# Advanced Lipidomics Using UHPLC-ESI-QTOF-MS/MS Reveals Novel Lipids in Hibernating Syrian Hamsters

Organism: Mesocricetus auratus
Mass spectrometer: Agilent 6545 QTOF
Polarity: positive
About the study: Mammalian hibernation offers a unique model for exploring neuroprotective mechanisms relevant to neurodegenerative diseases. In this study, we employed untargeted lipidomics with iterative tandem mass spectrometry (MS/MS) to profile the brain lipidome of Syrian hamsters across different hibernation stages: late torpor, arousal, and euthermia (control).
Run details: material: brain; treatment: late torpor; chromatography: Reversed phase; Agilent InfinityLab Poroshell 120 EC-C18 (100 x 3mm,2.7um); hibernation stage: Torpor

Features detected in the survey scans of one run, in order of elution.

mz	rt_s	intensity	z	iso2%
336.312	162	1.3e3	-	-
580.259	162	8.8e2	-	-
339.289	162	8.2e2	-	-
430.343	163	3.2e3	1	-
372.289	163	2.5e3	-	-
353.353	163	9.4e2	-	-
317.247	164	7.6e2	-	-
317.324	164	6.0e2	-	-
202.217	164	5.8e2	-	-
530.324	166	4.6e3	1	-
275.258	166	2.8e3	1	-
552.307	166	8.7e2	-	-
327.231	166	7.5e2	-	-
292.284	166	6.6e2	-	-
337.198	166	5.6e2	-	-
626.340	167	3.0e3	1	-
586.325	167	7.8e2	-	-
560.312	167	6.0e2	-	-
370.272	168	2.6e3	1	-
504.310	168	1.6e3	-	-
409.271	168	6.3e2	-	-
324.290	169	3.2e3	1	-
382.342	169	2.3e3	-	-
572.371	170	5.0e3	1	-
610.334	170	1.1e3	-	-
114.110	170	6.2e2	-	-
499.409	170	6.1e2	-	-
583.324	172	2.6e3	-	-
606.275	172	1.7e3	-	-
712.220	172	1.3e3	-	-
176.138	172	1.3e3	-	-
623.316	172	1.1e3	-	-
622.249	172	8.3e2	-	-
180.127	172	7.0e2	-	-
538.361	172	6.3e2	-	-
644.230	172	6.2e2	-	-
462.293	173	1.5e3	-	-
546.253	173	6.9e2	-	-
566.260	173	6.5e2	-	-
238.093	174	1.0e3	-	-
552.306	175	2.9e3	1	-
548.296	175	2.3e3	1	-
435.285	175	2.1e3	-	-
574.287	175	1.3e3	-	-
304.264	175	1.1e3	-	-
570.277	175	1.1e3	-	-
315.253	176	3.5e3	1	-
510.355	176	2.1e3	-	-
373.306	176	1.3e3	-	-
592.259	176	9.1e2	-	-
371.163	177	8.5e2	-	-
185.118	177	5.8e2	-	-
403.285	178	1.7e3	-	-
441.241	178	1.3e3	-	-
650.439	178	8.6e2	-	-
333.299	178	7.7e2	-	-
311.237	178	7.5e2	-	-
435.333	180	6.9e2	-	-
493.385	180	6.4e2	-	-
548.370	181	2.2e3	1	-
552.329	181	6.4e2	-	-
401.266	183	5.7e3	1	-
409.330	183	4.0e3	1	-
510.355	183	3.9e3	1	-
379.284	183	1.6e3	-	-
760.578	183	8.0e2	-	-
482.363	183	6.2e2	-	-
498.399	183	5.6e2	-	-
467.384	184	5.2e3	-	-
355.070	184	5.0e3	1	21
482.261	184	1.6e3	-	-
396.311	184	1.6e3	-	-
297.082	184	1.6e3	-	-
207.032	184	1.5e3	-	-
445.120	184	1.5e3	-	-
224.064	184	1.4e3	-	-
375.097	184	1.3e3	-	-
281.051	184	9.0e2	-	-
431.313	184	8.4e2	-	-
122.054	184	7.1e2	-	-
460.280	185	3.2e3	-	-
423.337	185	1.2e3	-	-
370.331	185	9.0e2	-	-
345.277	185	6.4e2	-	-
465.331	185	5.9e2	-	-
395.305	186	1.8e3	-	-
429.290	186	1.3e3	-	-
383.216	186	7.8e2	-	-
109.101	186	5.7e2	-	-
461.286	187	2.6e3	-	-
465.362	187	2.0e3	-	-
206.914	187	1.0e3	-	-
435.266	188	1.2e3	-	-
468.309	188	1.0e3	-	-
506.324	189	9.9e2	-	-
440.313	189	7.7e2	-	-
673.528	189	5.9e2	-	-
286.274	190	2.6e3	-	-
326.305	190	6.0e2	-	-
358.343	191	3.0e3	1	-
